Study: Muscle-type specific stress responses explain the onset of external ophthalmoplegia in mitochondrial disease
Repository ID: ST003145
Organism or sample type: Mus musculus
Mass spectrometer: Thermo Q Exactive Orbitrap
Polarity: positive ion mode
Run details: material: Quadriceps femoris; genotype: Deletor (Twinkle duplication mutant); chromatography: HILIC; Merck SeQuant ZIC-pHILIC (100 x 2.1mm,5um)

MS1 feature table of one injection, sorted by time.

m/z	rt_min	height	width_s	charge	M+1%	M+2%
167.154	2.56	1.4e5	20	-	-	-
210.149	2.58	8.7e5	23	-	-	-
169.950	2.58	2.1e5	50	-	-	-
297.922	2.58	2.1e5	18	-	-	-
166.053	2.58	2.1e5	9	-	-	-
145.097	2.58	1.7e5	20	-	-	-
142.948	2.58	1.4e5	20	-	-	-
224.128	2.60	1.9e6	46	1	15	-
124.076	2.60	1.5e6	16	-	-	-
182.118	2.60	1.4e6	30	-	-	-
247.210	2.60	1.1e6	23	-	-	-
214.091	2.60	4.5e5	42	-	-	-
125.071	2.60	4.2e5	41	-	-	-
82.065	2.60	4.1e5	14	-	-	-
255.065	2.60	2.4e5	23	-	-	-
174.082	2.60	2.0e5	15	-	-	-
110.097	2.60	1.8e5	19	-	-	-
219.209	2.60	1.7e5	26	-	-	-
104.107	2.60	1.6e5	11	-	-	-
247.129	2.60	1.5e5	6	-	-	-
111.055	2.60	1.5e5	21	-	-	-
508.846	2.60	1.5e5	39	-	-	-
188.027	2.60	1.4e5	22	-	-	-
102.091	2.62	1.1e6	23	-	-	-
176.165	2.62	3.0e5	21	-	-	-
136.076	2.62	2.7e5	26	-	-	-
160.076	2.62	1.8e5	13	-	-	-
117.102	2.62	1.6e5	25	-	-	-
132.102	2.64	9.3e5	43	-	-	-
203.223	2.64	4.7e5	33	-	-	-
295.140	2.64	2.5e5	11	-	-	-
322.142	2.64	2.0e5	13	-	-	-
211.119	2.64	1.8e5	13	-	-	-
150.055	2.64	1.8e5	14	-	-	-
106.972	2.66	2.5e6	48	-	-	-
69.070	2.66	1.5e6	20	-	-	-
136.062	2.66	3.5e5	18	-	-	-
143.082	2.66	2.3e5	47	-	-	-
170.950	2.66	1.9e5	43	-	-	-
209.154	2.66	1.4e5	44	-	-	-
134.081	2.68	1.4e6	20	-	-	-
274.936	2.68	9.0e5	79	-	-	-
244.154	2.68	8.4e5	14	1	15	-
147.998	2.68	4.3e5	92	-	-	-
146.060	2.68	3.3e5	19	-	-	-
254.115	2.68	2.0e5	13	-	-	-
327.008	2.68	1.8e5	27	-	-	-
298.097	2.70	2.6e6	16	1	12	6
226.084	2.70	1.7e6	15	1	10	-
380.901	2.70	1.7e6	54	-	-	-
402.883	2.70	1.0e6	69	-	-	-
128.949	2.70	7.2e5	13	-	-	-
128.958	2.70	6.1e5	21	-	-	-
208.939	2.70	5.5e5	55	-	-	-
203.008	2.70	4.4e5	16	-	-	-
131.070	2.70	3.0e5	20	-	-	-
186.944	2.70	2.1e5	34	-	-	-
244.035	2.70	1.7e5	21	-	-	-
217.118	2.70	1.5e5	11	-	-	-
306.264	2.70	1.5e5	35	-	-	-
318.900	2.72	2.7e6	73	-	-	-
252.928	2.72	2.0e6	62	-	-	-
380.875	2.72	7.2e5	69	-	-	-
59.061	2.74	1.3e6	62	-	-	-
133.076	2.74	3.5e5	15	-	-	-
132.077	2.74	2.3e5	37	-	-	-
275.914	2.74	2.2e5	49	-	-	-
181.034	2.74	1.5e5	12	-	-	-
110.060	2.76	1.4e6	15	-	-	-
72.081	2.76	5.6e5	51	-	-	-
171.063	2.76	5.2e5	26	-	-	-
113.107	2.76	3.9e5	39	-	-	-
115.123	2.76	3.0e5	33	-	-	-
119.090	2.76	2.9e5	35	-	-	-
128.960	2.76	2.7e5	13	-	-	-
128.915	2.76	1.9e5	27	-	-	-
212.936	2.78	1.9e6	65	-	-	-
86.060	2.78	4.2e5	22	-	-	-
207.134	2.78	2.9e5	14	-	-	-
150.058	2.78	1.9e5	12	-	-	-
111.092	2.78	1.8e5	32	-	-	-
256.059	2.78	1.6e5	21	-	-	-
114.055	2.78	1.6e5	27	-	-	-
236.922	2.79	1.9e5	34	-	-	-
161.092	2.79	1.7e5	12	-	-	-
242.100	2.81	2.2e6	11	1	11	-
105.042	2.81	1.1e6	186	-	-	-
194.085	2.81	7.4e5	40	-	-	-
526.884	2.81	7.0e5	63	-	-	-
258.170	2.81	6.9e5	16	1	18	-
464.883	2.81	6.7e5	74	-	-	-
202.107	2.81	5.9e5	12	-	-	-
358.919	2.81	5.2e5	68	-	-	-
548.866	2.81	4.8e5	63	-	-	-
139.050	2.81	3.9e5	13	-	-	-
113.071	2.81	1.7e5	23	-	-	-
121.040	2.81	1.5e5	16	-	-	-
166.108	2.81	1.5e5	28	-	-	-
264.082	2.83	3.3e5	12	-	-	-
123.050	2.83	3.2e5	5	-	-	-
